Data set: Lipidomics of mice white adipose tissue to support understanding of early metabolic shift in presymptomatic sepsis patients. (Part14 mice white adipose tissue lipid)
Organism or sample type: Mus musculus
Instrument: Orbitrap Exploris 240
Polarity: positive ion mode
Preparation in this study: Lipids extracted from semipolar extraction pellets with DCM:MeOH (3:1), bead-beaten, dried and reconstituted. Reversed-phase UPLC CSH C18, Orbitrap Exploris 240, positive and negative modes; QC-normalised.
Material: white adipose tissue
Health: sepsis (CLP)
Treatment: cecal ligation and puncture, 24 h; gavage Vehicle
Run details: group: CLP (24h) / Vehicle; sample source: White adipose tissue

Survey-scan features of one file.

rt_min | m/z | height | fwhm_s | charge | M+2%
3.07 | 274.975 | 4.7e5 | 3 | - | -
3.07 | 216.951 | 4.4e5 | 4 | - | -
3.07 | 568.162 | 4.4e5 | 3 | - | -
3.07 | 597.504 | 4.4e5 | 4 | 1 | -
3.07 | 497.161 | 4.2e5 | 3 | - | -
3.07 | 295.957 | 4.1e5 | 4 | - | -
3.07 | 258.998 | 4.0e5 | 3 | - | -
3.07 | 230.890 | 3.9e5 | 3 | - | -
3.07 | 497.319 | 3.8e5 | 3 | 1 | -
3.07 | 707.397 | 3.7e5 | 3 | - | -
3.07 | 427.185 | 3.7e5 | 3 | - | -
3.07 | 974.579 | 3.7e5 | 3 | 1 | -
3.07 | 271.917 | 3.5e5 | 5 | - | -
3.07 | 645.427 | 3.2e5 | 3 | - | -
3.07 | 492.139 | 3.2e5 | 4 | - | -
3.07 | 248.900 | 3.2e5 | 3 | - | -
3.07 | 912.609 | 3.1e5 | 3 | - | -
3.07 | 679.469 | 3.0e5 | 3 | 1 | -
3.07 | 336.221 | 3.0e5 | 3 | - | -
3.08 | 282.905 | 4.2e5 | 6 | - | -
3.08 | 493.140 | 3.7e5 | 4 | - | -
3.11 | 688.161 | 4.1e5 | 4 | 1 | 52
3.11 | 671.135 | 3.2e5 | 3 | 1 | 40
3.13 | 319.263 | 3.1e5 | 4 | - | -
3.14 | 764.159 | 5.4e5 | 3 | 1 | 45
3.14 | 798.699 | 4.6e5 | 2 | 1 | -
3.14 | 269.248 | 3.1e5 | 6 | - | -
3.14 | 401.342 | 3.0e5 | 3 | - | -
3.15 | 502.410 | 8.5e5 | 7 | 1 | -
3.15 | 785.549 | 3.5e5 | 5 | - | -
3.16 | 769.575 | 2.1e6 | 5 | 1 | 13
3.16 | 507.366 | 1.1e6 | 6 | 1 | -
3.16 | 517.344 | 8.9e5 | 3 | 1 | -
3.16 | 539.326 | 4.8e5 | 3 | - | -
3.16 | 745.491 | 3.2e5 | 3 | - | -
3.17 | 770.535 | 2.6e6 | 3 | 1 | 18
3.17 | 818.566 | 2.6e6 | 3 | 1 | -
3.17 | 741.641 | 2.5e6 | 5 | - | -
3.17 | 1121.866 | 2.4e6 | 3 | 1 | 28
3.17 | 741.092 | 2.3e6 | 3 | 2 | -
3.17 | 785.599 | 1.2e6 | 3 | 1 | 29
3.17 | 853.538 | 8.7e5 | 5 | 1 | 12
3.17 | 983.707 | 8.0e5 | 3 | 2 | -
3.17 | 1149.858 | 7.2e5 | 3 | 1 | 38
3.17 | 370.368 | 6.4e5 | 4 | 1 | -
3.17 | 763.052 | 6.2e5 | 3 | 1 | -
3.17 | 740.092 | 6.1e5 | 3 | - | -
3.17 | 1120.871 | 5.3e5 | 3 | - | -
3.17 | 460.259 | 4.9e5 | 3 | - | -
3.17 | 1081.763 | 3.5e5 | 3 | 1 | 42
3.17 | 1021.848 | 3.4e5 | 3 | 1 | 65
3.17 | 804.552 | 3.1e5 | 3 | - | -
3.17 | 895.584 | 3.1e5 | 3 | - | -
3.18 | 359.316 | 2.9e6 | 4 | 1 | -
3.18 | 341.305 | 2.5e6 | 4 | 1 | -
3.18 | 397.272 | 1.8e6 | 3 | 1 | 7
3.18 | 762.569 | 1.4e6 | 5 | - | -
3.18 | 1037.827 | 1.1e6 | 4 | 1 | 30
3.18 | 694.484 | 1.1e6 | 5 | 1 | 17
3.18 | 503.329 | 1.1e6 | 4 | 1 | -
3.18 | 427.290 | 9.8e5 | 5 | 1 | -
3.18 | 525.311 | 8.4e5 | 3 | 1 | -
3.18 | 805.057 | 6.8e5 | 3 | 2 | -
3.18 | 768.578 | 5.9e5 | 5 | - | -
3.18 | 1090.739 | 4.6e5 | 4 | 1 | 27
3.18 | 923.739 | 4.3e5 | 3 | 2 | -
3.18 | 697.491 | 4.2e5 | 3 | 1 | -
3.18 | 376.342 | 4.0e5 | 4 | - | -
3.18 | 854.488 | 4.0e5 | 5 | 1 | -
3.18 | 549.956 | 4.0e5 | 3 | - | -
3.18 | 453.254 | 3.9e5 | 6 | - | -
3.18 | 665.529 | 3.8e5 | 6 | 1 | -
3.18 | 1067.745 | 3.3e5 | 3 | 1 | -
3.18 | 380.209 | 3.0e5 | 3 | - | -
3.18 | 890.464 | 2.9e5 | 3 | - | -
3.19 | 690.140 | 8.3e5 | 5 | 1 | 39
3.19 | 765.606 | 6.6e5 | 5 | 1 | -
3.19 | 679.519 | 6.2e5 | 5 | 1 | -
3.19 | 760.647 | 5.8e5 | 5 | - | -
3.19 | 236.168 | 4.2e5 | 14 | - | -
3.20 | 571.397 | 5.3e5 | 9 | 1 | -
3.20 | 718.501 | 4.8e5 | 7 | - | -
3.20 | 721.356 | 3.4e5 | 5 | - | -
3.21 | 533.381 | 1.2e6 | 6 | 1 | -
3.21 | 423.326 | 9.6e5 | 3 | 1 | -
3.21 | 511.256 | 7.6e5 | 5 | 1 | -
3.21 | 566.442 | 7.2e5 | 8 | 1 | -
3.21 | 396.232 | 6.2e5 | 6 | 1 | -
3.21 | 336.326 | 4.8e5 | 3 | - | -
3.21 | 227.452 | 4.6e5 | 3 | - | -
3.21 | 463.318 | 4.5e5 | 3 | 1 | -
3.23 | 528.427 | 1.5e6 | 5 | 1 | -
3.23 | 593.157 | 1.3e6 | 4 | 1 | 31
3.23 | 716.401 | 8.1e5 | 5 | 1 | 17
3.23 | 783.663 | 4.5e5 | 3 | 1 | -
3.23 | 443.308 | 3.8e5 | 3 | - | -
3.23 | 597.115 | 3.1e5 | 3 | 1 | -
3.24 | 772.464 | 8.8e5 | 4 | 1 | 22
3.24 | 224.128 | 7.2e5 | 8 | - | -
3.24 | 798.699 | 5.5e5 | 4 | - | -
3.24 | 770.668 | 5.1e5 | 4 | 1 | -
3.25 | 630.172 | 3.1e6 | 3 | 1 | 54
3.25 | 429.089 | 2.2e6 | 4 | 1 | 27
3.25 | 550.235 | 1.8e6 | 4 | 1 | 22
3.25 | 505.178 | 9.7e5 | 4 | 1 | 24
3.25 | 449.115 | 8.1e5 | 4 | 1 | -
3.25 | 357.300 | 6.0e5 | 3 | - | -
3.25 | 564.251 | 5.2e5 | 3 | 1 | -
3.25 | 360.362 | 4.8e5 | 43 | 1 | -
3.25 | 523.096 | 4.7e5 | 3 | - | -
3.25 | 595.134 | 4.2e5 | 3 | - | -
3.26 | 658.204 | 1.7e6 | 3 | 1 | 41
3.26 | 635.129 | 1.0e6 | 3 | 1 | 41
3.26 | 672.219 | 7.9e5 | 3 | 1 | 46
3.26 | 379.282 | 7.5e5 | 3 | 1 | -
3.26 | 686.235 | 7.1e5 | 3 | - | -
3.26 | 687.237 | 5.7e5 | 3 | 1 | -
3.26 | 403.278 | 5.4e5 | 4 | - | -
3.26 | 203.086 | 4.2e5 | 10 | - | -
3.26 | 651.101 | 3.9e5 | 3 | 1 | -
3.27 | 447.099 | 1.7e6 | 4 | 1 | 20
3.27 | 482.530 | 1.2e6 | 4 | 1 | -
3.27 | 464.374 | 1.0e6 | 3 | 1 | -
3.27 | 413.266 | 7.0e5 | 4 | 1 | -
3.27 | 537.148 | 5.4e5 | 5 | - | -
3.28 | 582.207 | 2.6e6 | 3 | 1 | 35
3.28 | 391.284 | 1.5e6 | 3 | 1 | -
3.28 | 559.132 | 8.9e5 | 4 | 1 | 32
3.28 | 436.342 | 7.2e5 | 3 | 1 | -
3.28 | 575.105 | 7.0e5 | 4 | 1 | 46
3.28 | 596.223 | 5.2e5 | 5 | 1 | 44
3.28 | 415.037 | 4.4e5 | 4 | 1 | -
3.28 | 450.358 | 3.8e5 | 3 | - | -
3.28 | 512.448 | 3.3e5 | 5 | - | -
3.28 | 429.240 | 3.0e5 | 3 | - | -
3.29 | 503.108 | 1.8e6 | 5 | 1 | 23
3.29 | 779.212 | 6.2e5 | 4 | - | -
3.29 | 524.130 | 5.5e5 | 4 | - | -
3.29 | 780.210 | 5.1e5 | 4 | - | -
3.29 | 507.103 | 4.6e5 | 3 | 1 | -
3.29 | 525.130 | 3.3e5 | 3 | - | -
3.30 | 656.226 | 1.1e6 | 4 | 1 | -
3.30 | 778.210 | 7.5e5 | 5 | - | -
3.30 | 568.192 | 6.7e5 | 4 | 1 | 34
3.30 | 670.242 | 4.6e5 | 7 | - | -
3.30 | 684.257 | 3.2e5 | 3 | 1 | -
3.30 | 431.068 | 3.1e5 | 6 | - | -
3.31 | 611.168 | 1.5e6 | 5 | 1 | 41
3.31 | 521.117 | 1.5e6 | 4 | 1 | 33
3.31 | 800.532 | 3.6e5 | 3 | 1 | -
3.32 | 631.195 | 9.6e5 | 6 | 1 | 15
3.32 | 744.468 | 5.6e5 | 3 | 1 | -
3.32 | 666.465 | 4.1e5 | 3 | 1 | -
3.33 | 593.375 | 6.8e5 | 3 | 1 | -
3.33 | 688.161 | 4.1e5 | 7 | - | -
3.33 | 764.159 | 3.4e5 | 5 | 1 | 56
3.33 | 689.161 | 3.3e5 | 5 | - | -
3.35 | 241.180 | 3.4e6 | 3 | 1 | -
3.35 | 388.342 | 3.2e6 | 3 | 1 | -
3.35 | 763.606 | 1.7e6 | 3 | 1 | 18
3.35 | 840.158 | 1.5e6 | 3 | 1 | 58
3.35 | 295.263 | 1.1e6 | 5 | 1 | -
3.35 | 263.237 | 9.0e5 | 5 | 1 | -
3.35 | 301.237 | 4.7e5 | 3 | - | -
3.35 | 402.358 | 3.5e5 | 5 | 1 | -
3.35 | 438.379 | 3.1e5 | 30 | 1 | -
3.36 | 444.405 | 2.7e6 | 6 | 1 | 6
3.36 | 593.158 | 1.8e6 | 4 | 1 | 33
3.36 | 529.344 | 1.5e6 | 3 | 1 | 8
3.36 | 430.389 | 1.5e6 | 5 | 1 | -
3.36 | 414.358 | 9.7e5 | 4 | 1 | -
3.36 | 312.290 | 5.3e5 | 4 | 1 | -
3.36 | 300.145 | 3.8e5 | 43 | - | -
3.36 | 245.226 | 3.2e5 | 4 | - | -
3.37 | 690.139 | 1.1e6 | 3 | 1 | 47
3.37 | 602.432 | 5.6e5 | 4 | 1 | -
3.37 | 494.457 | 3.6e5 | 4 | 1 | -
3.37 | 482.405 | 3.2e5 | 41 | - | -
3.38 | 588.447 | 3.0e6 | 3 | 1 | 8
3.38 | 609.376 | 3.2e5 | 3 | - | -
3.39 | 593.402 | 1.3e6 | 3 | 1 | 8
3.40 | 644.511 | 7.2e5 | 3 | 1 | -
3.41 | 452.446 | 3.1e6 | 4 | 1 | 5
3.42 | 707.593 | 8.7e5 | 4 | 1 | -
3.42 | 354.300 | 4.1e5 | 4 | 2 | -
3.43 | 340.285 | 7.9e5 | 4 | 2 | -
3.43 | 679.562 | 5.3e5 | 4 | 1 | -
3.44 | 297.082 | 1.3e6 | 4 | - | -
3.44 | 355.070 | 9.2e5 | 5 | 1 | 22
3.44 | 759.565 | 4.1e5 | 4 | 1 | 38
3.46 | 656.226 | 1.6e6 | 3 | 1 | -
3.46 | 299.062 | 7.2e5 | 4 | 1 | 15
3.46 | 429.089 | 4.8e5 | 3 | 1 | 22
3.46 | 461.151 | 3.3e5 | 3 | 1 | -
3.47 | 593.158 | 1.7e6 | 4 | 1 | -
3.47 | 431.068 | 1.4e6 | 3 | 1 | 21
3.47 | 521.118 | 1.4e6 | 3 | 1 | 24
3.47 | 670.242 | 6.4e5 | 4 | 1 | -
3.47 | 611.168 | 5.4e5 | 4 | - | -
3.47 | 684.257 | 5.0e5 | 4 | 1 | -
